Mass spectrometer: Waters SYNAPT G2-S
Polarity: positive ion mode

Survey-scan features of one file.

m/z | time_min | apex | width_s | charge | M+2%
170.129 | 11.32 | 4.5e2 | 2 | - | -
283.261 | 11.32 | 4.0e2 | 1 | - | -
111.093 | 11.32 | 3.8e2 | 3 | - | -
343.297 | 11.33 | 3.9e2 | 4 | - | -
606.555 | 11.33 | 3.3e2 | 2 | - | -
321.242 | 11.33 | 3.0e2 | 8 | - | -
928.706 | 11.33 | 2.4e2 | 6 | - | -
327.235 | 11.34 | 4.4e2 | 2 | - | -
518.196 | 11.34 | 3.0e2 | 2 | - | -
310.235 | 11.34 | 3.2e2 | 2 | - | -
300.291 | 11.34 | 2.5e2 | 2 | - | -
319.223 | 11.34 | 2.5e2 | 5 | - | -
359.240 | 11.35 | 4.2e2 | 3 | - | -
790.554 | 11.35 | 3.1e2 | 2 | - | -
149.023 | 11.35 | 2.5e2 | 2 | - | -
594.763 | 11.35 | 3.1e2 | 2 | 2 | -
395.316 | 11.35 | 2.8e2 | 2 | - | -
490.167 | 11.35 | 2.7e2 | 2 | - | -
504.180 | 11.36 | 4.0e2 | 4 | - | -
510.691 | 11.36 | 3.5e2 | 2 | - | -
337.105 | 11.36 | 5.3e2 | 2 | - | -
308.208 | 11.36 | 2.7e2 | 6 | - | -
369.242 | 11.36 | 3.7e2 | 1 | - | -
517.690 | 11.37 | 2.7e2 | 5 | - | -
489.664 | 11.37 | 5.4e2 | 4 | - | -
1006.339 | 11.37 | 5.0e2 | 5 | - | -
329.249 | 11.37 | 3.9e2 | 2 | - | -
515.679 | 11.40 | 4.0e2 | 4 | - | -
504.679 | 11.40 | 2.8e2 | 3 | - | -
630.619 | 11.40 | 2.5e2 | 6 | - | -
200.201 | 11.41 | 2.5e2 | 6 | - | -
279.233 | 11.41 | 5.1e2 | 6 | - | -
604.602 | 11.41 | 3.6e2 | 5 | - | -
350.254 | 11.41 | 2.6e2 | 6 | - | -
372.331 | 11.42 | 4.0e2 | 2 | - | -
288.250 | 11.42 | 3.6e2 | 4 | - | -
415.155 | 11.43 | 4.5e2 | 2 | - | -
170.130 | 11.43 | 3.6e2 | 4 | - | -
149.024 | 11.43 | 2.9e2 | 1 | - | -
490.163 | 11.43 | 2.5e2 | 3 | - | -
410.287 | 11.43 | 4.2e2 | 2 | - | -
194.119 | 11.43 | 3.6e2 | 5 | - | -
111.093 | 11.43 | 3.5e2 | 2 | - | -
228.268 | 11.44 | 4.0e2 | 6 | - | -
371.163 | 11.44 | 3.0e2 | 6 | - | -
332.333 | 11.44 | 2.8e2 | 2 | - | -
337.104 | 11.44 | 4.3e2 | 6 | - | -
383.331 | 11.44 | 3.1e2 | 4 | - | -
605.560 | 11.44 | 2.9e2 | 1 | - | -
283.264 | 11.44 | 2.7e2 | 8 | - | -
979.321 | 11.44 | 2.4e2 | 6 | - | -
345.248 | 11.44 | 2.2e2 | 3 | - | -
343.296 | 11.45 | 3.7e2 | 6 | - | -
928.701 | 11.45 | 2.4e2 | 2 | - | -
790.566 | 11.45 | 2.3e2 | 3 | - | -
301.286 | 11.45 | 5.3e2 | 2 | - | -
1030.339 | 11.45 | 2.4e2 | 2 | - | -
330.255 | 11.46 | 2.7e2 | 2 | - | -
313.319 | 11.46 | 2.3e2 | 2 | - | -
515.674 | 11.46 | 4.9e2 | 1 | - | -
1021.362 | 11.46 | 4.0e2 | 2 | - | -
606.554 | 11.46 | 2.7e2 | 1 | - | -
345.243 | 11.46 | 2.3e2 | 3 | - | -
606.547 | 11.47 | 3.8e2 | 1 | - | -
515.683 | 11.47 | 2.4e2 | 2 | - | -
330.324 | 11.48 | 3.4e2 | 3 | - | -
517.696 | 11.48 | 4.0e2 | 8 | - | -
149.060 | 11.48 | 3.5e2 | 3 | - | -
332.335 | 11.48 | 2.6e2 | 1 | - | -
766.656 | 11.48 | 2.6e2 | 4 | 1 | -
371.160 | 11.49 | 2.7e2 | 3 | - | -
511.692 | 11.49 | 2.6e2 | 3 | - | -
301.284 | 11.49 | 4.8e2 | 3 | - | -
366.281 | 11.49 | 2.7e2 | 3 | - | -
511.687 | 11.49 | 5.3e2 | 7 | - | -
471.319 | 11.49 | 5.3e2 | 1 | - | -
539.348 | 11.49 | 4.0e2 | 4 | - | -
978.315 | 11.50 | 3.9e2 | 2 | - | -
570.309 | 11.50 | 3.6e2 | 3 | - | -
281.251 | 11.50 | 2.5e2 | 2 | - | -
415.152 | 11.50 | 3.7e2 | 6 | - | -
594.758 | 11.50 | 2.6e2 | 2 | - | -
1022.366 | 11.50 | 2.3e2 | 4 | - | -
504.180 | 11.50 | 4.0e2 | 3 | - | -
244.225 | 11.50 | 3.7e2 | 1 | - | -
343.294 | 11.50 | 2.7e2 | 2 | - | -
606.554 | 11.50 | 2.7e2 | 3 | - | -
139.124 | 11.50 | 2.6e2 | 1 | - | -
175.134 | 11.51 | 3.9e2 | 5 | - | -
1042.344 | 11.51 | 2.8e2 | 7 | - | -
769.124 | 11.51 | 2.8e2 | 4 | - | -
1030.356 | 11.51 | 4.5e2 | 3 | - | -
517.694 | 11.51 | 3.3e2 | 1 | - | -
1021.350 | 11.52 | 3.1e2 | 3 | - | -
241.236 | 11.52 | 3.0e2 | 3 | - | -
409.289 | 11.52 | 2.4e2 | 2 | - | -
471.335 | 11.52 | 2.4e2 | 1 | - | -
540.348 | 11.52 | 2.3e2 | 5 | - | -
504.682 | 11.52 | 2.3e2 | 1 | - | -
371.164 | 11.52 | 3.9e2 | 4 | - | -
978.328 | 11.52 | 2.7e2 | 10 | - | -
332.330 | 11.52 | 2.7e2 | 2 | - | -
337.108 | 11.53 | 4.0e2 | 1 | - | -
403.322 | 11.53 | 4.0e2 | 1 | - | -
133.065 | 11.53 | 3.3e2 | 5 | - | -
285.290 | 11.53 | 4.2e2 | 6 | - | -
503.278 | 11.53 | 2.7e2 | 3 | - | -
281.246 | 11.53 | 2.5e2 | 2 | - | -
1006.364 | 11.53 | 2.4e2 | 2 | - | -
411.301 | 11.53 | 4.9e2 | 3 | - | -
369.245 | 11.53 | 3.0e2 | 3 | - | -
200.202 | 11.53 | 3.0e2 | 10 | - | -
339.158 | 11.54 | 5.0e2 | 4 | - | -
187.145 | 11.54 | 3.1e2 | 2 | - | -
929.713 | 11.54 | 2.4e2 | 3 | - | -
479.272 | 11.54 | 2.3e2 | 2 | - | -
630.618 | 11.54 | 3.4e2 | 3 | - | -
423.240 | 11.54 | 2.5e2 | 3 | - | -
594.771 | 11.55 | 3.5e2 | 3 | - | -
591.284 | 11.55 | 3.4e2 | 6 | - | -
170.129 | 11.55 | 2.9e2 | 4 | - | -
385.066 | 11.55 | 2.9e2 | 8 | - | -
301.076 | 11.55 | 2.4e2 | 3 | - | -
332.333 | 11.55 | 2.4e2 | 3 | - | -
415.150 | 11.55 | 3.6e2 | 4 | - | -
606.561 | 11.55 | 2.8e2 | 4 | - | -
381.254 | 11.55 | 4.1e2 | 3 | - | -
403.318 | 11.55 | 3.8e2 | 1 | - | -
59.061 | 11.55 | 2.6e2 | 2 | - | -
570.303 | 11.56 | 3.2e2 | 3 | - | -
171.149 | 11.56 | 2.8e2 | 3 | - | -
345.245 | 11.56 | 2.6e2 | 2 | - | -
1034.384 | 11.56 | 2.6e2 | 3 | - | -
467.197 | 11.56 | 2.8e2 | 8 | - | -
281.246 | 11.56 | 2.7e2 | 1 | - | -
383.329 | 11.56 | 2.3e2 | 3 | - | -
297.242 | 11.56 | 4.8e2 | 6 | - | -
517.698 | 11.56 | 4.6e2 | 1 | - | -
350.257 | 11.56 | 2.9e2 | 2 | - | -
394.315 | 11.56 | 2.9e2 | 6 | - | -
346.312 | 11.57 | 3.2e2 | 6 | - | -
285.292 | 11.57 | 3.0e2 | 6 | - | -
503.273 | 11.57 | 2.6e2 | 2 | - | -
1007.354 | 11.57 | 2.4e2 | 5 | - | -
489.666 | 11.58 | 4.9e2 | 1 | - | -
539.352 | 11.58 | 3.0e2 | 2 | - | -
355.152 | 11.59 | 4.0e2 | 4 | - | -
623.295 | 11.59 | 3.2e2 | 4 | - | -
444.204 | 11.59 | 2.9e2 | 3 | - | -
516.350 | 11.59 | 2.7e2 | 2 | - | -
89.060 | 11.59 | 3.7e2 | 2 | - | -
194.119 | 11.59 | 3.0e2 | 5 | - | -
366.281 | 11.59 | 2.4e2 | 3 | - | -
495.253 | 11.59 | 2.4e2 | 3 | - | -
769.123 | 11.59 | 2.3e2 | 2 | - | -
411.299 | 11.60 | 3.4e2 | 4 | - | -
359.240 | 11.60 | 3.3e2 | 6 | - | -
406.171 | 11.61 | 2.9e2 | 4 | - | -
308.207 | 11.61 | 2.4e2 | 4 | - | -
343.302 | 11.61 | 2.3e2 | 3 | - | -
327.080 | 11.61 | 3.3e2 | 5 | - | -
475.151 | 11.61 | 3.1e2 | 7 | - | -
280.262 | 11.61 | 2.7e2 | 4 | - | -
503.683 | 11.64 | 3.4e2 | 4 | - | -
357.240 | 11.64 | 3.3e2 | 5 | - | -
105.035 | 11.64 | 2.9e2 | 2 | - | -
606.545 | 11.64 | 2.6e2 | 3 | - | -
403.318 | 11.64 | 4.2e2 | 5 | 1 | -
111.092 | 11.64 | 3.8e2 | 3 | - | -
124.088 | 11.64 | 3.7e2 | 4 | - | -
175.134 | 11.64 | 3.6e2 | 4 | - | -
305.305 | 11.64 | 2.5e2 | 5 | - | -
319.225 | 11.64 | 2.3e2 | 5 | - | -
421.330 | 11.64 | 3.4e2 | 4 | - | -
461.324 | 11.64 | 2.4e2 | 11 | - | -
790.559 | 11.65 | 3.1e2 | 8 | - | -
279.232 | 11.65 | 5.1e2 | 5 | - | -
297.238 | 11.65 | 4.3e2 | 3 | - | -
321.241 | 11.65 | 3.1e2 | 4 | - | -
211.110 | 11.66 | 2.6e2 | 5 | - | -
343.297 | 11.66 | 2.5e2 | 2 | - | -
517.692 | 11.66 | 3.4e2 | 4 | - | -
386.297 | 11.67 | 4.1e2 | 11 | - | -
327.235 | 11.67 | 2.7e2 | 4 | - | -
570.304 | 11.67 | 3.5e2 | 1 | - | -
1042.347 | 11.67 | 3.0e2 | 3 | - | -
366.281 | 11.67 | 2.7e2 | 3 | - | -
228.268 | 11.68 | 3.3e2 | 7 | - | -
391.341 | 11.68 | 2.5e2 | 1 | - | -
411.305 | 11.68 | 3.2e2 | 2 | - | -
1022.378 | 11.68 | 2.9e2 | 8 | - | -
525.306 | 11.68 | 2.8e2 | 2 | - | -
421.222 | 11.68 | 4.2e2 | 5 | - | -
230.092 | 11.68 | 3.7e2 | 3 | - | -
329.321 | 11.68 | 3.3e2 | 2 | - | -
524.300 | 11.68 | 3.3e2 | 3 | - | -
465.249 | 11.68 | 2.8e2 | 2 | - | -
105.034 | 11.68 | 2.4e2 | 8 | - | -
170.130 | 11.69 | 3.7e2 | 8 | - | -
98.984 | 11.69 | 3.4e2 | 4 | - | -
623.291 | 11.69 | 3.3e2 | 3 | - | -
327.077 | 11.69 | 2.8e2 | 6 | - | -
283.262 | 11.70 | 3.8e2 | 14 | - | -
343.295 | 11.70 | 3.8e2 | 3 | - | -
408.370 | 11.70 | 2.6e2 | 3 | - | -
465.255 | 11.70 | 3.5e2 | 1 | - | -
505.204 | 11.70 | 3.5e2 | 3 | - | -
371.163 | 11.70 | 3.2e2 | 3 | - | -
508.003 | 11.70 | 2.7e2 | 5 | - | -
350.256 | 11.70 | 3.2e2 | 4 | - | -
539.274 | 11.70 | 3.2e2 | 4 | - | -
421.329 | 11.70 | 2.6e2 | 4 | - | -
380.339 | 11.71 | 5.2e2 | 5 | - | -
488.232 | 11.71 | 4.4e2 | 3 | - | -
133.086 | 11.71 | 3.6e2 | 2 | - | -
200.202 | 11.71 | 2.9e2 | 7 | - | -
371.330 | 11.71 | 2.8e2 | 3 | - | -
403.319 | 11.71 | 2.8e2 | 2 | - | -
559.381 | 11.71 | 2.5e2 | 3 | - | -
730.933 | 11.71 | 2.4e2 | 3 | - | -
195.123 | 11.71 | 4.2e2 | 5 | - | -
559.371 | 11.71 | 3.9e2 | 3 | - | -
411.298 | 11.71 | 3.0e2 | 3 | - | -
480.276 | 11.71 | 2.7e2 | 3 | - | -
343.228 | 11.71 | 2.4e2 | 5 | - | -
304.304 | 11.72 | 4.6e2 | 1 | - | -
519.178 | 11.72 | 4.3e2 | 4 | - | -
383.331 | 11.72 | 3.6e2 | 2 | - | -
183.194 | 11.72 | 3.0e2 | 5 | - | -
103.076 | 11.72 | 2.7e2 | 3 | - | -
332.332 | 11.72 | 4.1e2 | 4 | - | -
401.267 | 11.72 | 4.3e2 | 4 | - | -
283.264 | 11.72 | 3.9e2 | 4 | - | -
539.347 | 11.72 | 2.4e2 | 3 | - | -
428.036 | 11.73 | 4.8e2 | 5 | - | -
515.345 | 11.73 | 4.6e2 | 1 | - | -
504.180 | 11.73 | 2.7e2 | 3 | - | -
415.151 | 11.73 | 2.5e2 | 2 | - | -
517.689 | 11.73 | 2.3e2 | 3 | - | -
320.289 | 11.73 | 3.0e2 | 1 | - | -
372.346 | 11.73 | 2.9e2 | 1 | - | -
978.314 | 11.73 | 2.3e2 | 9 | - | -
279.232 | 11.73 | 4.7e2 | 4 | - | -
790.569 | 11.73 | 3.7e2 | 3 | - | -
623.296 | 11.73 | 2.8e2 | 8 | - | -
604.596 | 11.74 | 2.8e2 | 3 | - | -
437.311 | 11.75 | 4.9e2 | 2 | - | -
321.240 | 11.75 | 2.7e2 | 1 | - | -
525.303 | 11.75 | 2.6e2 | 2 | - | -
569.306 | 11.75 | 4.6e2 | 2 | - | -
421.228 | 11.75 | 2.6e2 | 4 | - | -
187.144 | 11.75 | 3.4e2 | 2 | - | -
175.133 | 11.75 | 3.3e2 | 4 | - | -
204.087 | 11.75 | 2.4e2 | 5 | - | -
408.338 | 11.76 | 4.1e2 | 3 | - | -
290.087 | 11.76 | 3.2e2 | 2 | - | -
559.374 | 11.76 | 2.8e2 | 2 | - | -
411.304 | 11.76 | 2.7e2 | 4 | - | -
606.547 | 11.76 | 2.7e2 | 3 | - | -
595.315 | 11.76 | 5.3e2 | 2 | - | -
403.321 | 11.76 | 3.2e2 | 8 | - | -
479.270 | 11.77 | 4.0e2 | 1 | - | -
457.291 | 11.77 | 3.5e2 | 8 | - | -
569.302 | 11.77 | 3.4e2 | 8 | - | -
519.183 | 11.77 | 2.8e2 | 1 | - | -
295.230 | 11.77 | 2.4e2 | 2 | - | -
399.361 | 11.78 | 5.1e2 | 3 | - | -
1022.372 | 11.78 | 3.8e2 | 2 | - | -
524.300 | 11.78 | 3.6e2 | 3 | - | -
399.177 | 11.78 | 3.1e2 | 3 | - | -
445.300 | 11.78 | 3.0e2 | 1 | - | -
325.212 | 11.78 | 2.9e2 | 1 | - | -
631.564 | 11.78 | 2.6e2 | 5 | - | -
461.322 | 11.78 | 2.3e2 | 1 | - | -
343.298 | 11.79 | 4.6e2 | 2 | - | -
595.321 | 11.79 | 4.1e2 | 1 | - | -
465.390 | 11.79 | 2.6e2 | 9 | - | -
473.397 | 11.79 | 2.4e2 | 3 | - | -
1131.794 | 11.79 | 2.3e2 | 3 | - | -
524.305 | 11.79 | 5.1e2 | 5 | - | -
445.292 | 11.79 | 4.7e2 | 4 | - | -
468.379 | 11.79 | 3.4e2 | 2 | - | -
630.618 | 11.79 | 3.4e2 | 1 | - | -
329.318 | 11.79 | 3.0e2 | 2 | - | -
790.556 | 11.80 | 4.6e2 | 4 | - | -
425.365 | 11.80 | 3.4e2 | 3 | - | -
540.448 | 11.80 | 2.9e2 | 2 | - | -
549.229 | 11.80 | 2.7e2 | 3 | - | -
380.335 | 11.80 | 4.5e2 | 10 | - | -
467.208 | 11.80 | 3.0e2 | 1 | - | -
320.288 | 11.80 | 2.3e2 | 2 | - | -
425.369 | 11.81 | 4.8e2 | 4 | - | -
605.610 | 11.81 | 4.1e2 | 1 | - | -
422.346 | 11.81 | 2.7e2 | 6 | - | -
503.681 | 11.81 | 5.3e2 | 1 | - | -
430.321 | 11.81 | 5.1e2 | 6 | - | -
140.003 | 11.81 | 3.2e2 | 6 | - | -
437.314 | 11.81 | 4.8e2 | 5 | - | -
343.294 | 11.81 | 4.2e2 | 3 | - | -
479.283 | 11.81 | 2.8e2 | 3 | - | -
594.761 | 11.81 | 2.5e2 | 1 | - | -
371.162 | 11.82 | 3.4e2 | 3 | - | -
929.712 | 11.82 | 2.5e2 | 3 | - | -
321.243 | 11.82 | 2.8e2 | 5 | - | -
393.310 | 11.82 | 4.9e2 | 3 | - | -
532.257 | 11.82 | 2.4e2 | 3 | - | -
568.331 | 11.83 | 4.5e2 | 2 | - | -
612.357 | 11.83 | 4.1e2 | 2 | - | -
1024.625 | 11.83 | 2.9e2 | 9 | - | -
543.335 | 11.83 | 2.7e2 | 2 | - | -
583.306 | 11.83 | 2.7e2 | 5 | - | -
187.144 | 11.83 | 2.6e2 | 6 | - | -
496.420 | 11.83 | 3.4e2 | 7 | - | -
792.665 | 11.83 | 3.4e2 | 6 | - | -
627.325 | 11.83 | 3.3e2 | 5 | - | -
503.674 | 11.84 | 5.0e2 | 2 | - | -
489.319 | 11.84 | 4.3e2 | 8 | - | -
911.732 | 11.84 | 3.0e2 | 2 | - | -
59.061 | 11.84 | 2.8e2 | 5 | - | -
413.291 | 11.84 | 2.6e2 | 1 | - | -
790.575 | 11.84 | 2.5e2 | 2 | - | -
929.704 | 11.84 | 2.4e2 | 4 | - | -
399.178 | 11.84 | 4.4e2 | 2 | - | -
592.263 | 11.84 | 3.4e2 | 3 | - | -
584.475 | 11.84 | 3.5e2 | 4 | - | -
452.395 | 11.85 | 4.2e2 | 5 | - | -
766.649 | 11.85 | 4.4e2 | 5 | - | -
421.223 | 11.85 | 3.3e2 | 8 | - | -
612.349 | 11.85 | 2.7e2 | 3 | - | -
518.375 | 11.85 | 2.7e2 | 3 | - | -
236.167 | 11.85 | 2.4e2 | 5 | - | -
341.269 | 11.85 | 4.9e2 | 3 | - | -
928.705 | 11.85 | 4.0e2 | 4 | - | -
1006.347 | 11.85 | 3.8e2 | 3 | - | -
604.612 | 11.85 | 2.6e2 | 4 | - | -
177.113 | 11.85 | 2.4e2 | 5 | - | -
515.346 | 11.85 | 2.4e2 | 5 | - | -
569.298 | 11.88 | 4.2e2 | 3 | - | -
635.279 | 11.88 | 2.8e2 | 6 | - | -
511.689 | 11.88 | 5.1e2 | 3 | - | -
241.236 | 11.88 | 2.6e2 | 3 | - | -
465.248 | 11.88 | 2.6e2 | 6 | - | -
341.261 | 11.89 | 2.6e2 | 3 | - | -
606.555 | 11.89 | 5.2e2 | 6 | - | -
489.665 | 11.89 | 3.2e2 | 4 | - | -
297.239 | 11.89 | 3.0e2 | 4 | - | -
354.288 | 11.89 | 2.8e2 | 1 | - | -
848.506 | 11.89 | 5.3e2 | 4 | - | -
495.389 | 11.89 | 4.9e2 | 5 | - | -
332.331 | 11.89 | 4.7e2 | 4 | - | -
503.679 | 11.89 | 4.6e2 | 7 | - | -
1024.614 | 11.89 | 3.7e2 | 3 | - | -
655.381 | 11.89 | 3.2e2 | 3 | - | -
595.318 | 11.89 | 3.0e2 | 5 | - | -
938.574 | 11.89 | 2.6e2 | 7 | - | -
399.275 | 11.89 | 2.5e2 | 2 | - | -
343.298 | 11.89 | 2.4e2 | 4 | - | -
911.727 | 11.89 | 2.4e2 | 6 | - | -
329.320 | 11.90 | 3.6e2 | 4 | - | -
611.361 | 11.90 | 3.6e2 | 3 | - | -
279.281 | 11.90 | 2.4e2 | 5 | - | -
524.304 | 11.90 | 5.2e2 | 2 | - | -
620.311 | 11.90 | 3.8e2 | 4 | - | -
422.339 | 11.90 | 3.1e2 | 4 | - | -
459.308 | 11.90 | 3.0e2 | 5 | - | -
533.340 | 11.90 | 2.5e2 | 4 | - | -
329.251 | 11.91 | 5.2e2 | 3 | - | -
894.538 | 11.91 | 3.6e2 | 4 | - | -
533.346 | 11.91 | 3.5e2 | 8 | - | -
369.353 | 11.91 | 3.3e2 | 2 | - | -
635.290 | 11.91 | 2.9e2 | 3 | - | -
524.311 | 11.91 | 2.8e2 | 5 | - | -
850.521 | 11.91 | 2.5e2 | 2 | - | -
421.335 | 11.91 | 5.4e2 | 2 | - | -
327.079 | 11.91 | 3.5e2 | 5 | - | -
605.606 | 11.91 | 2.9e2 | 5 | - | -
539.278 | 11.91 | 2.3e2 | 6 | - | -
504.180 | 11.91 | 2.3e2 | 4 | - | -
325.211 | 11.91 | 5.0e2 | 4 | - | -
341.094 | 11.91 | 3.3e2 | 13 | - | -
371.326 | 11.91 | 2.8e2 | 9 | - | -
540.450 | 11.91 | 2.8e2 | 9 | - | -
562.402 | 11.91 | 2.7e2 | 3 | - | -
1006.353 | 11.91 | 2.7e2 | 10 | - | -
559.375 | 11.91 | 2.3e2 | 5 | - | -
927.719 | 11.91 | 2.3e2 | 6 | - | -
630.619 | 11.92 | 4.9e2 | 2 | 1 | -
133.086 | 11.92 | 3.7e2 | 6 | - | -
981.587 | 11.92 | 2.9e2 | 2 | - | -
505.205 | 11.92 | 2.6e2 | 2 | - | -
509.415 | 11.92 | 2.6e2 | 4 | - | -
620.322 | 11.92 | 2.6e2 | 4 | - | -
980.600 | 11.92 | 4.7e2 | 1 | - | -
413.286 | 11.92 | 3.6e2 | 2 | - | -
767.660 | 11.92 | 3.2e2 | 11 | - | -
1020.349 | 11.92 | 3.0e2 | 4 | - | -
430.324 | 11.92 | 2.9e2 | 3 | - | -
282.279 | 11.92 | 2.8e2 | 2 | - | -
281.248 | 11.92 | 2.4e2 | 10 | - | -
301.283 | 11.93 | 4.9e2 | 2 | - | -
